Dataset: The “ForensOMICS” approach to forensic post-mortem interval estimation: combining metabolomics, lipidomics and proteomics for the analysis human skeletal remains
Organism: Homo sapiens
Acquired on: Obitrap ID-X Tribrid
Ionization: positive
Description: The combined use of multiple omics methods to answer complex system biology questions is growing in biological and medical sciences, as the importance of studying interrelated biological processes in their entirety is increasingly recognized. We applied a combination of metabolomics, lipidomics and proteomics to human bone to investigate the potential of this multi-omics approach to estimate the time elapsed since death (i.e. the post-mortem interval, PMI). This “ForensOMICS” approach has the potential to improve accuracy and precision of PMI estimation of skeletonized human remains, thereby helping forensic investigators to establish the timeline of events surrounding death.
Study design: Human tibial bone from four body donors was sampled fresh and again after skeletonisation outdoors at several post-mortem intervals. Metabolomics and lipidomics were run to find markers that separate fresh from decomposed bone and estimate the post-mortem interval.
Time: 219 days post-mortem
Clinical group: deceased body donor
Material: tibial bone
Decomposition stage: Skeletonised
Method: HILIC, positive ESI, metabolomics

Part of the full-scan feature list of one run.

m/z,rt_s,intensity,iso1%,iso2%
624.955,241,3.1e4,-,-
415.254,241,3.0e4,-,-
484.379,241,3.0e4,-,-
688.483,241,2.9e4,-,-
864.036,241,2.8e4,-,-
558.916,241,2.8e4,-,-
437.235,241,2.8e4,-,-
231.133,242,3.8e4,-,-
627.100,242,3.6e4,-,-
945.649,242,3.5e4,128,-
697.438,242,3.0e4,-,-
128.081,243,5.3e4,-,-
126.102,243,4.3e4,-,-
170.128,243,3.6e4,-,-
393.209,243,3.3e4,-,-
680.804,243,3.3e4,-,-
651.119,244,6.1e4,-,-
622.394,244,3.9e4,-,-
509.459,244,3.6e4,-,-
665.795,244,3.5e4,145,-
820.506,244,3.0e4,-,-
124.075,244,2.7e4,-,-
885.548,245,2.9e4,-,-
622.439,247,7.5e4,-,-
209.128,247,4.8e4,-,-
569.067,247,4.3e4,-,-
556.404,247,3.7e4,-,-
372.259,247,3.6e4,-,-
909.621,247,3.1e4,95,-
710.997,247,2.8e4,-,-
173.460,248,8.7e4,-,-
109.076,248,6.6e4,-,-
611.720,248,3.9e4,-,-
492.376,248,3.2e4,-,-
484.379,248,3.1e4,-,-
136.075,248,3.0e4,-,-
980.591,248,2.9e4,-,-
695.479,248,2.8e4,-,-
195.112,248,2.7e4,-,-
600.382,249,3.1e4,-,-
525.042,251,2.9e4,-,-
640.737,252,3.2e4,-,-
109.076,253,7.6e4,-,-
149.070,253,7.0e4,-,-
627.100,253,5.0e4,-,-
946.151,253,3.7e4,-,-
512.821,254,3.8e4,-,-
124.086,255,1.9e5,-,-
964.711,255,8.9e4,-,-
567.694,255,8.0e4,-,-
550.919,255,7.7e4,-,-
523.668,255,7.6e4,-,-
167.117,255,7.5e4,-,-
757.033,255,6.8e4,-,-
118.122,255,6.5e4,-,-
377.326,255,5.4e4,-,-
146.092,255,5.2e4,-,-
155.117,255,5.2e4,-,-
214.118,255,5.1e4,-,-
902.625,255,4.7e4,-,-
680.804,255,4.6e4,-,-
302.195,255,4.3e4,-,-
139.086,255,4.3e4,-,-
701.558,255,3.8e4,-,-
145.076,255,3.7e4,-,-
837.088,255,3.6e4,-,-
501.382,255,3.5e4,-,-
269.128,255,3.4e4,-,-
994.749,255,3.3e4,-,-
661.486,255,3.3e4,-,-
430.264,255,3.2e4,-,-
227.175,255,3.2e4,-,-
114.102,255,3.2e4,-,-
553.486,255,3.0e4,-,-
471.795,255,1.4e5,-,-
453.784,255,1.3e5,-,-
173.460,255,1.2e5,-,-
521.771,255,8.6e4,-,-
539.717,255,6.8e4,-,-
492.815,255,5.9e4,-,-
236.100,255,5.3e4,-,-
464.633,255,4.8e4,-,-
380.337,255,4.2e4,-,-
469.798,255,3.9e4,-,-
115.086,255,3.6e4,-,-
179.063,255,3.2e4,-,-
223.117,255,3.0e4,-,-
139.987,255,2.8e4,-,-
583.743,256,3.9e4,-,-
666.129,257,5.7e4,-,-
580.929,257,3.5e4,-,-
242.113,257,3.3e4,-,-
479.643,257,3.3e4,-,-
602.942,258,3.2e4,-,-
191.081,258,2.9e4,-,-
859.101,259,4.2e4,-,-
608.096,259,2.8e4,-,-
489.814,259,3.3e4,-,-
151.086,259,3.0e4,-,-
640.402,260,3.6e4,102,-
946.151,260,3.5e4,-,-
196.144,260,3.1e4,-,-
393.209,260,3.4e4,-,-
372.259,260,3.2e4,-,-
600.430,260,2.9e4,-,-
820.508,261,3.4e4,-,-
519.041,261,3.2e4,-,-
866.597,261,3.1e4,-,-
665.795,261,3.4e4,-,-
223.117,263,4.5e4,-,-
578.746,263,2.8e4,-,-
112.086,264,1.2e5,-,-
519.376,264,4.2e4,-,-
886.049,264,3.7e4,-,-
906.697,264,3.6e4,-,-
655.078,264,2.9e4,-,-
554.392,265,6.5e4,-,-
165.102,265,6.1e4,-,-
153.102,265,5.8e4,-,-
936.565,265,5.2e4,-,-
305.302,265,5.1e4,-,-
180.101,265,5.1e4,-,-
543.339,265,4.8e4,-,-
863.535,265,4.8e4,65,-
420.404,265,4.8e4,-,-
798.498,265,4.8e4,-,-
641.775,265,4.7e4,-,-
160.086,265,4.7e4,-,-
663.452,265,4.4e4,-,-
240.152,265,3.9e4,-,-
167.081,265,3.9e4,-,-
119.060,265,3.8e4,-,-
580.929,265,3.2e4,-,-
423.777,265,3.2e4,-,-
732.509,265,2.9e4,-,-
338.341,265,2.9e4,-,-
184.144,265,2.9e4,-,-
672.409,265,2.9e4,-,-
439.381,265,2.8e4,-,-
205.096,266,1.1e5,-,-
815.075,266,5.6e4,-,-
173.128,266,5.4e4,-,-
600.381,266,5.1e4,-,-
885.547,266,3.9e4,-,-
661.486,266,3.7e4,-,-
697.438,266,3.1e4,-,-
701.558,266,3.0e4,-,-
637.113,267,4.1e4,-,-
597.511,267,2.9e4,-,-
225.134,267,4.0e4,-,-
519.041,267,3.6e4,-,-
375.346,267,3.5e4,-,-
166.072,267,3.3e4,-,-
342.212,267,3.1e4,-,-
788.477,267,3.0e4,-,-
598.084,269,5.8e4,-,-
624.956,269,5.0e4,-,-
136.061,269,7.1e4,-,-
445.789,269,5.3e4,-,-
525.041,269,5.1e4,-,-
134.071,269,3.3e4,-,-
186.221,269,3.2e4,-,-
127.097,269,3.1e4,-,-
269.210,269,2.8e4,-,-
277.190,269,2.8e4,-,-
583.742,272,3.4e4,-,-
414.321,272,3.0e4,-,-
501.382,272,2.9e4,-,-
453.784,272,7.3e4,-,-
685.563,272,5.0e4,-,-
467.802,272,4.8e4,-,-
521.771,272,4.4e4,-,-
950.723,272,4.2e4,-,-
655.078,272,3.6e4,67,-
495.813,272,3.5e4,-,-
479.642,272,3.5e4,-,-
254.113,272,3.4e4,-,-
705.512,272,3.3e4,-,-
627.769,272,3.0e4,-,-
179.063,272,2.9e4,-,-
385.379,273,2.9e4,-,-
183.112,273,1.1e5,-,-
613.094,273,2.9e4,-,-
727.524,273,2.8e4,-,-
842.023,274,6.1e4,-,-
641.775,274,4.9e4,-,-
134.117,274,4.7e4,-,-
194.128,274,4.5e4,-,-
784.487,274,4.5e4,-,-
924.637,274,3.5e4,-,-
627.435,274,3.4e4,-,-
430.264,274,2.9e4,-,-
112.086,276,1.8e5,-,-
668.982,276,6.0e4,-,-
464.298,276,5.7e4,-,-
556.440,276,5.3e4,-,-
612.759,276,5.2e4,-,-
527.434,276,3.5e4,-,-
749.537,276,3.2e4,-,-
680.805,276,3.1e4,-,-
598.418,276,3.0e4,-,-
249.123,276,5.2e4,-,-
745.585,276,3.8e4,-,-
185.067,276,3.7e4,-,-
886.050,276,3.4e4,-,-
859.100,276,3.2e4,-,-
169.097,276,3.1e4,-,-
437.235,276,2.9e4,-,-
489.815,276,2.8e4,-,-
173.459,278,1.5e5,-,-
597.045,281,4.0e4,-,-
797.496,282,1.1e5,-,-
993.746,282,9.6e4,-,-
539.717,282,5.5e4,-,-
185.128,282,5.1e4,-,-
888.109,282,4.9e4,-,-
627.100,282,4.7e4,-,-
695.481,282,3.7e4,-,-
130.162,282,3.5e4,-,-
580.929,282,3.3e4,-,-
141.102,282,5.3e4,-,-
658.508,283,3.1e4,-,-
600.431,283,2.7e4,-,-
158.153,283,7.8e4,-,-
261.130,283,4.3e4,-,-
437.235,283,4.0e4,-,-
885.547,283,3.3e4,-,-
521.772,283,3.2e4,-,-
817.641,284,7.6e4,-,-
819.508,284,7.2e4,-,-
578.745,284,3.9e4,-,-
700.424,284,3.1e4,-,-
820.508,286,2.7e4,-,-
582.370,286,6.2e4,-,-
945.649,286,5.0e4,-,-
793.565,286,3.0e4,-,-
415.254,286,2.9e4,-,-
798.499,287,4.2e4,-,-
640.736,287,4.1e4,61,-
392.748,287,3.0e4,-,-
190.049,287,3.0e4,-,-
553.019,288,6.0e4,-,-
153.113,288,4.9e4,-,-
600.381,288,3.5e4,-,-
509.459,288,2.9e4,-,-
186.059,289,3.8e4,-,-
154.122,289,3.0e4,-,-
611.386,289,6.0e4,-,-
583.743,289,3.4e4,-,-
948.716,291,2.2e5,-,-
814.573,291,2.0e5,-,-
772.612,291,1.9e5,-,-
800.056,291,1.8e5,-,-
775.482,291,1.6e5,-,-
539.048,291,1.4e5,-,-
469.360,291,1.3e5,-,-
901.623,291,1.3e5,111,-
753.971,291,1.3e5,53,-
581.701,291,1.2e5,-,-
483.877,291,1.2e5,41,-
349.183,291,1.2e5,-,-
836.586,291,1.2e5,-,-
332.330,291,1.2e5,-,-
700.555,291,1.2e5,-,-
636.778,291,1.1e5,-,-
594.945,291,1.1e5,-,-
843.579,291,1.1e5,-,-
858.600,291,1.1e5,-,-
797.996,291,1.1e5,-,-
596.508,291,1.1e5,-,-
536.402,291,1.1e5,-,-
609.385,291,9.5e4,-,-
593.086,291,9.5e4,-,-
508.456,291,9.2e4,-,-
464.430,291,8.4e4,-,-
833.636,291,7.4e4,-,-
666.420,291,7.4e4,-,-
508.993,291,7.3e4,-,-
822.571,291,7.0e4,-,-
182.128,291,6.9e4,-,-
464.633,291,6.9e4,-,-
864.035,291,6.4e4,-,-
195.112,291,6.2e4,-,-
681.139,291,6.1e4,-,-
519.041,291,5.9e4,-,-
779.046,291,5.7e4,-,-
564.070,291,5.7e4,-,-
666.467,291,5.6e4,58,-
837.088,291,5.6e4,-,-
393.209,291,5.5e4,-,-
483.407,291,5.3e4,-,-
521.771,291,5.3e4,-,-
240.180,291,5.3e4,-,-
653.412,291,5.3e4,-,-
311.149,291,4.2e4,-,-
658.508,291,4.0e4,-,-
655.077,291,3.8e4,-,-
181.097,291,3.8e4,-,-
537.534,291,3.7e4,-,-
125.070,291,3.7e4,-,-
344.145,291,3.6e4,-,-
727.525,291,3.5e4,-,-
705.512,291,3.5e4,-,-
805.490,291,3.4e4,-,-
379.248,291,3.4e4,-,-
169.133,291,3.3e4,-,-
543.339,291,3.3e4,-,-
710.493,291,3.2e4,-,-
277.190,291,3.2e4,-,-
146.100,291,3.1e4,-,-
864.531,291,3.1e4,-,-
700.425,291,2.9e4,-,-
501.381,292,3.1e4,-,-
423.776,292,3.8e4,-,-
859.101,292,3.3e4,-,-
495.813,293,3.5e4,-,-
910.121,293,3.0e4,-,-
305.156,294,6.1e4,-,-
206.045,295,1.4e5,-,-
180.101,296,6.4e4,-,-
350.326,296,3.2e4,-,-
597.749,296,7.5e4,-,-
129.102,296,5.8e4,-,-
627.100,296,4.0e4,-,-
173.461,297,2.1e5,-,-
114.066,297,1.2e5,-,-
439.381,297,3.4e4,-,-
331.001,297,3.4e4,-,-
469.799,297,3.3e4,-,-
250.999,297,3.0e4,-,-
744.451,297,2.9e4,-,-
137.045,297,9.9e4,-,-
651.788,297,4.6e4,-,-
611.720,297,4.0e4,-,-
641.776,297,3.8e4,-,-
886.049,297,2.9e4,-,-
731.958,299,1.5e5,-,-
393.209,299,8.8e4,-,-
533.840,299,7.9e4,-,-
437.235,299,5.7e4,-,-
701.558,299,5.6e4,-,-
525.041,299,5.0e4,-,-
584.471,299,5.0e4,-,-
597.511,299,5.0e4,-,-
716.435,299,4.9e4,-,-
745.584,299,4.6e4,-,-
489.814,299,4.4e4,-,-
483.407,299,4.3e4,-,-
906.696,299,4.2e4,-,-
430.264,299,3.7e4,-,-
527.433,299,3.7e4,-,-
479.642,299,3.7e4,-,-
481.261,299,3.7e4,-,-
203.080,299,3.4e4,-,-
156.113,299,3.4e4,-,-
967.662,299,3.3e4,-,-
688.483,299,3.1e4,-,-
587.365,299,3.1e4,-,-
657.533,299,3.1e4,-,-
700.425,299,3.1e4,-,-
724.515,299,3.0e4,-,-
709.513,299,3.0e4,-,-
672.408,299,3.0e4,-,-
656.399,299,3.0e4,-,-
151.144,301,2.1e5,-,-
200.102,301,4.2e4,-,-
104.107,302,1.3e5,-,-
174.123,303,8.1e4,-,-
626.061,303,5.7e4,-,-
655.413,303,3.7e4,-,-
144.113,303,2.8e4,-,-
801.060,303,2.8e4,-,-
583.074,304,6.8e4,-,-
864.533,304,3.2e4,-,-
227.175,305,4.2e4,-,-
627.434,307,4.0e4,-,-
492.376,307,3.3e4,-,-
680.805,307,3.5e4,-,-
651.788,307,3.5e4,-,-
553.485,308,2.8e4,-,-
642.110,308,3.0e4,-,-
859.101,308,2.8e4,-,-
269.107,310,5.3e4,-,-
655.077,310,2.8e4,-,-
169.097,311,8.2e4,-,-
512.821,311,2.9e4,-,-
173.459,312,1.5e5,-,-
139.086,312,5.1e4,-,-
612.425,312,5.6e4,-,-
907.561,312,3.2e4,-,-
379.248,312,3.2e4,-,-
525.042,312,2.9e4,-,-
453.415,312,2.9e4,-,-
172.152,314,3.4e4,-,-
103.955,314,3.2e4,-,-
184.107,315,5.6e4,-,-
910.121,315,3.0e4,-,-
741.465,316,3.3e4,-,-
479.642,316,3.1e4,-,-
598.418,317,3.1e4,-,-
